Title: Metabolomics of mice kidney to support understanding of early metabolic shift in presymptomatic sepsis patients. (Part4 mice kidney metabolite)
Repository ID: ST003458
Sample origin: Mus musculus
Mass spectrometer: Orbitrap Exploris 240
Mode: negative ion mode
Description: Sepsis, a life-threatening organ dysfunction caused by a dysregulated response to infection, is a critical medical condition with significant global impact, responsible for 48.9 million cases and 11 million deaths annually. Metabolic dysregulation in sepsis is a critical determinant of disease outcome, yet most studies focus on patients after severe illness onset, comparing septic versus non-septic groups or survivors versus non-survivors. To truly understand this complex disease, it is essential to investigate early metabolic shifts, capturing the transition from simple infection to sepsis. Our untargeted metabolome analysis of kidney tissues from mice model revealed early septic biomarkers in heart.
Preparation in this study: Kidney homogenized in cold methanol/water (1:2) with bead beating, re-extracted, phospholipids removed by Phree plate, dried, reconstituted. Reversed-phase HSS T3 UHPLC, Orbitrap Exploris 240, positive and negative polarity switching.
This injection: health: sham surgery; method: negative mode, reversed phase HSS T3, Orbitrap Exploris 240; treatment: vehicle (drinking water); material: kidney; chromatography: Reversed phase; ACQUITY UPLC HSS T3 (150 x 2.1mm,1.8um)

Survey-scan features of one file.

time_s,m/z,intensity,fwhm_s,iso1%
550,506.204,8.9e4,3,-
550,557.201,8.5e4,4,-
550,126.874,3.8e4,7,-
551,688.752,5.0e4,24,-
551,406.121,4.5e4,9,-
551,197.902,4.4e4,24,-
551,223.902,1.1e5,10,-
551,271.228,5.1e4,10,-
551,178.961,4.4e4,7,-
552,266.896,3.9e4,10,-
553,416.150,4.7e4,7,-
554,411.881,6.1e4,32,-
554,610.810,5.4e4,83,-
554,445.832,3.9e4,4,-
554,146.884,3.8e4,10,-
555,520.161,8.9e4,5,-
555,686.752,5.7e4,38,-
555,327.180,4.6e4,7,-
555,597.789,4.5e4,10,-
556,418.130,1.4e5,4,-
556,431.107,1.1e5,3,-
556,510.133,9.4e4,4,-
556,430.130,8.7e4,3,-
556,402.066,6.2e4,3,-
556,660.824,4.9e4,33,-
556,285.940,4.7e4,16,-
556,380.922,4.6e4,26,-
556,476.088,4.6e4,4,-
556,305.870,4.5e4,22,-
556,421.078,1.8e5,4,-
556,373.204,1.4e5,3,-
556,709.990,9.8e4,3,-
556,434.049,8.1e4,3,-
556,423.075,7.2e4,4,-
556,470.074,5.6e4,3,-
556,436.045,5.5e4,3,-
556,496.790,4.5e4,66,-
556,486.117,4.1e4,3,-
557,480.103,9.5e4,4,-
557,110.976,4.9e4,28,-
557,289.895,4.0e4,29,-
558,622.761,4.6e4,14,-
558,250.145,7.0e4,5,-
558,738.767,4.0e4,3,-
559,219.951,1.2e5,32,-
559,371.291,8.7e4,3,-
561,99.962,5.5e4,31,-
564,361.166,8.6e4,3,-
564,570.211,5.4e4,10,-
564,747.692,4.7e4,34,-
564,309.857,4.1e4,3,-
564,418.846,4.1e4,9,-
564,463.890,3.9e4,5,-
565,529.306,2.5e5,4,23
565,505.173,1.9e5,10,-
565,485.166,8.7e4,9,-
565,539.102,7.9e4,7,-
565,511.828,6.4e4,60,-
565,675.078,5.5e4,8,-
565,541.149,4.7e4,8,-
565,543.146,4.3e4,7,-
565,98.907,4.1e4,28,-
565,591.118,3.8e4,6,-
566,393.172,3.2e5,7,23
566,520.140,9.5e4,6,-
566,554.168,6.5e4,12,-
566,512.118,4.8e4,3,-
566,494.192,1.6e5,9,28
566,461.159,1.2e5,7,30
566,471.115,1.1e5,7,-
566,410.162,1.0e5,6,-
566,507.170,8.2e4,10,-
566,518.143,7.7e4,9,-
566,794.084,6.3e4,10,-
566,529.147,5.9e4,8,-
566,457.298,5.7e4,8,-
566,560.182,5.0e4,9,-
567,304.909,8.5e4,29,-
567,666.059,7.3e4,3,-
567,564.197,7.0e4,10,-
567,486.160,6.4e4,8,-
567,506.175,5.6e4,10,-
567,607.090,5.6e4,7,-
568,502.224,1.9e5,9,30
568,493.198,1.1e5,9,-
568,191.932,4.4e4,4,-
568,544.818,4.4e4,33,-
568,524.775,3.9e4,5,-
568,515.201,1.1e5,9,31
568,187.861,5.1e4,119,-
568,574.226,4.3e4,8,-
569,573.332,1.7e5,4,48
569,257.919,4.0e4,49,-
569,117.929,3.9e4,5,-
570,159.916,7.1e4,97,-
570,212.921,4.7e4,52,-
571,374.132,4.8e4,13,-
572,617.358,9.7e4,4,-
572,398.887,4.5e4,91,-
573,210.884,4.2e4,45,-
573,624.754,4.1e4,19,-
573,231.871,4.1e4,41,-
574,661.384,6.8e4,3,-
575,411.881,5.6e4,86,-
577,660.824,4.7e4,14,-
578,189.858,4.1e4,27,-
579,527.807,4.0e4,18,-
582,738.767,4.0e4,5,-
583,294.880,4.2e4,18,-
584,186.853,5.4e4,157,-
584,212.921,5.1e4,44,-
585,244.884,4.2e4,13,-
585,227.901,3.9e4,21,-
585,219.952,1.2e5,77,-
586,271.893,4.3e4,51,-
586,561.865,4.1e4,58,-
586,527.807,3.9e4,18,-
587,312.836,1.8e5,8,-
587,397.138,9.9e4,84,-
587,219.833,5.0e4,17,-
587,330.899,4.9e4,72,-
587,231.885,4.2e4,31,-
587,223.951,3.9e4,68,-
588,598.854,4.8e4,110,-
589,350.858,4.3e4,49,-
590,274.859,4.9e4,46,-
590,230.869,4.6e4,46,-
591,624.754,4.0e4,20,-
591,145.942,6.7e4,76,-
591,353.213,3.9e4,3,-
593,297.827,4.5e4,103,-
593,304.915,4.4e4,8,-
595,162.934,4.2e4,35,-
595,227.901,4.0e4,28,-
597,265.148,4.0e4,20,-
597,738.767,4.0e4,11,-
598,357.922,4.4e4,63,-
598,175.910,3.9e4,57,-
599,606.039,2.9e5,4,51
599,223.902,1.3e5,47,-
599,475.175,7.1e4,4,-
599,619.016,5.3e4,3,-
599,199.900,4.9e4,51,-
600,596.010,2.0e5,3,46
600,271.874,5.8e4,70,-
600,485.131,5.3e4,7,-
600,424.177,4.2e4,4,-
601,407.187,1.4e5,5,35
601,158.901,4.4e4,40,-
602,564.331,4.9e4,3,-
603,341.076,2.1e5,4,-
603,299.096,1.2e5,3,-
603,182.902,5.4e4,8,-
603,349.867,4.1e4,4,-
604,318.069,1.1e5,3,-
604,390.098,7.8e4,3,-
604,548.798,5.0e4,131,-
604,402.867,4.3e4,53,-
604,372.901,4.0e4,49,-
604,544.819,4.3e4,20,-
604,180.879,4.2e4,79,-
604,489.827,4.1e4,32,-
606,402.163,3.9e4,19,-
607,219.833,5.3e4,17,-
607,198.864,4.3e4,12,-
607,231.885,3.9e4,5,-
607,561.865,4.6e4,22,-
608,146.884,4.1e4,36,-
608,223.901,1.2e5,9,-
608,527.808,4.4e4,30,-
609,550.799,4.2e4,104,-
613,191.932,4.1e4,9,-
613,660.710,3.8e4,22,-
614,381.232,2.4e5,5,24
614,372.901,4.4e4,72,-
614,157.863,4.3e4,109,-
616,237.825,4.0e4,19,-
616,292.883,5.2e4,101,-
616,624.754,4.5e4,16,-
618,312.851,4.1e4,7,-
618,146.884,3.9e4,22,-
618,299.259,5.0e4,5,-
619,223.901,1.2e5,11,-
619,686.752,4.2e4,5,-
620,500.784,4.4e4,19,-
620,289.895,3.9e4,61,-
621,544.819,3.9e4,36,-
622,470.838,5.5e4,26,-
622,462.878,9.5e4,55,-
622,110.976,4.3e4,97,-
622,478.777,4.1e4,8,-
624,738.767,4.1e4,16,-
624,672.780,4.1e4,8,-
624,654.806,3.8e4,23,-
626,187.904,4.8e4,5,-
626,244.884,4.0e4,26,-
626,355.158,4.2e4,25,-
627,425.258,1.6e5,5,-
627,223.901,1.1e5,9,-
627,133.904,4.4e4,305,-
627,673.742,4.4e4,71,-
627,263.866,4.1e4,34,-
627,624.754,3.9e4,14,-
627,602.763,3.8e4,7,-
628,294.869,4.4e4,173,-
628,164.836,4.1e4,80,-
628,84.991,3.8e4,12,-
628,162.934,3.9e4,6,-
630,102.934,9.5e4,76,-
630,175.910,4.6e4,50,-
630,186.934,4.0e4,16,-
630,222.950,9.5e4,103,-
632,191.932,3.9e4,6,-
633,489.827,3.9e4,9,-
634,181.907,3.9e4,18,-
635,469.284,9.6e4,5,-
635,305.870,4.2e4,82,-
636,594.838,4.5e4,9,-
638,426.103,7.5e4,6,-
639,428.100,4.5e4,5,-
639,209.919,4.5e4,12,-
639,175.962,6.6e4,5,-
641,162.934,3.9e4,25,-
641,513.311,7.3e4,3,-
641,260.902,4.7e4,61,-
642,223.901,1.2e5,17,-
643,624.754,3.9e4,82,-
644,228.898,4.5e4,7,-
645,131.952,1.1e5,184,-
645,257.919,4.0e4,20,-
645,398.887,3.8e4,36,-
646,321.211,5.7e4,3,-
647,230.869,5.5e4,5,-
647,288.936,4.8e4,28,-
647,346.863,4.5e4,135,-
648,330.899,4.8e4,56,-
649,557.336,5.0e4,3,-
649,418.846,4.5e4,57,-
649,654.805,3.9e4,31,-
649,342.825,4.2e4,28,-
649,312.851,4.0e4,11,-
652,500.784,3.8e4,16,-
653,216.870,4.0e4,57,-
654,223.901,1.3e5,32,-
654,262.858,4.0e4,12,-
655,414.851,4.1e4,129,-
655,159.947,4.4e4,20,-
656,374.132,4.8e4,38,-
659,309.857,4.5e4,51,-
659,212.882,4.5e4,9,-
659,678.796,4.1e4,9,-
660,219.952,1.3e5,43,-
660,136.863,5.5e4,54,-
660,747.692,4.9e4,54,-
660,180.879,5.6e4,28,-
662,271.228,5.2e4,6,-
662,471.837,4.9e4,12,-
662,146.884,4.5e4,99,-
662,488.779,4.0e4,15,-
663,195.874,4.0e4,43,-
664,251.938,4.0e4,23,-
665,256.868,4.5e4,46,-
666,413.194,5.2e4,92,-
666,657.749,4.0e4,28,-
667,182.902,3.9e4,111,-
667,251.914,3.9e4,49,-
668,524.775,4.1e4,9,-
668,84.991,4.0e4,40,-
670,346.863,5.0e4,16,-
670,149.004,3.9e4,3,-
670,355.158,3.8e4,23,-
671,486.787,4.6e4,191,-
672,527.808,4.0e4,35,-
673,304.915,6.7e4,8,-
673,262.858,3.9e4,10,-
674,464.164,3.9e4,16,-
676,191.932,4.2e4,5,-
676,657.749,4.3e4,53,-
676,544.819,3.9e4,30,-
676,157.968,3.9e4,5,-
678,393.894,4.2e4,121,-
678,84.991,3.8e4,7,-
680,223.902,1.1e5,8,-
680,604.792,5.1e4,84,-
680,188.888,4.2e4,5,-
682,686.751,5.0e4,70,-
682,195.811,3.9e4,20,-
683,92.920,3.9e4,22,-
684,280.869,3.9e4,5,-
684,219.951,1.2e5,20,-
686,83.952,4.4e4,3,-
686,289.895,3.9e4,4,-
686,672.780,3.8e4,17,-
686,176.949,5.1e4,14,-
686,219.833,5.1e4,42,-
686,187.904,4.3e4,3,-
686,158.901,4.0e4,16,-
686,298.857,3.9e4,4,-
686,301.815,3.9e4,12,-
688,747.692,3.9e4,15,-
690,212.921,5.7e4,32,-
690,573.788,3.8e4,27,-
691,297.827,4.2e4,31,-
691,173.876,3.9e4,55,-
691,180.879,3.9e4,9,-
691,223.902,1.2e5,29,-
691,398.887,3.9e4,40,-
692,660.710,5.5e4,113,-
692,309.857,4.9e4,184,-
692,117.929,4.8e4,83,-
692,292.869,3.8e4,4,-
693,622.760,5.9e4,41,-
693,357.922,4.9e4,22,-
693,349.867,4.5e4,8,-
693,418.846,4.0e4,47,-
694,143.932,5.0e4,247,-
694,271.228,4.6e4,6,-
694,298.857,4.0e4,7,-
696,201.957,3.9e4,45,-
697,158.901,4.6e4,7,-
697,307.892,4.4e4,5,-
697,313.837,4.0e4,13,-
697,198.864,4.0e4,28,-
698,175.910,4.5e4,81,-
699,654.806,4.5e4,34,-
699,136.984,4.4e4,57,-
699,197.808,4.3e4,124,-
699,524.775,4.0e4,11,-
700,339.233,4.6e4,4,-
700,340.203,3.8e4,9,-
701,290.890,3.8e4,6,-
701,176.949,4.0e4,30,-
701,322.889,3.9e4,80,-
702,610.810,4.6e4,89,-
703,219.951,1.1e5,5,-
704,451.808,3.9e4,61,-
705,573.789,5.1e4,7,-
705,294.880,4.3e4,16,-
705,271.893,4.0e4,20,-
705,680.058,7.4e4,5,51
706,670.029,5.4e4,5,66
706,187.904,4.5e4,31,-
706,355.158,3.9e4,18,-
709,302.874,3.8e4,16,-
709,223.951,4.9e4,169,-
711,306.925,3.9e4,22,-
711,157.863,3.9e4,57,-
712,793.691,4.3e4,31,-
714,355.158,4.4e4,12,-
714,231.871,3.8e4,32,-
717,374.132,5.1e4,42,-
717,198.864,4.3e4,8,-
717,311.843,4.0e4,15,-
717,203.074,3.8e4,26,-
718,328.890,5.3e4,63,-
718,297.827,4.2e4,24,-
719,216.870,3.9e4,35,-
720,191.932,4.1e4,17,-
720,414.851,3.9e4,29,-
721,158.901,4.5e4,3,-
722,402.867,4.2e4,61,-
723,223.901,1.2e5,13,-
723,356.129,8.2e4,6,-
724,597.790,5.9e4,19,-
724,294.869,4.4e4,56,-
726,313.837,4.8e4,10,-
726,256.868,4.4e4,23,-
726,793.689,3.9e4,3,-
727,219.951,1.2e5,21,-
730,747.691,4.6e4,59,-
730,128.871,4.4e4,18,-
730,524.775,4.4e4,28,-
730,518.831,4.3e4,16,-
730,496.790,5.0e4,93,-
730,251.915,3.9e4,26,-
732,190.888,5.3e4,95,-
732,160.893,4.1e4,10,-
732,489.827,4.1e4,7,-
733,172.909,4.8e4,78,-
734,175.962,6.0e4,22,-
736,297.827,4.1e4,51,-
736,201.957,3.8e4,16,-
736,210.884,5.0e4,142,-
737,322.888,4.6e4,9,-
738,244.884,4.0e4,40,-
738,191.932,3.9e4,17,-
738,219.951,1.2e5,21,-
739,223.901,1.2e5,20,-
739,218.867,3.9e4,5,-
739,89.941,4.1e4,14,-
740,263.866,4.4e4,48,-
740,195.855,4.0e4,12,-
741,500.784,4.6e4,94,-
741,678.795,4.3e4,37,-
741,464.880,4.2e4,10,-
741,380.922,4.4e4,232,-
742,159.869,5.5e4,91,-
742,110.976,4.7e4,53,-
744,162.934,4.5e4,68,-
744,265.148,4.0e4,14,-
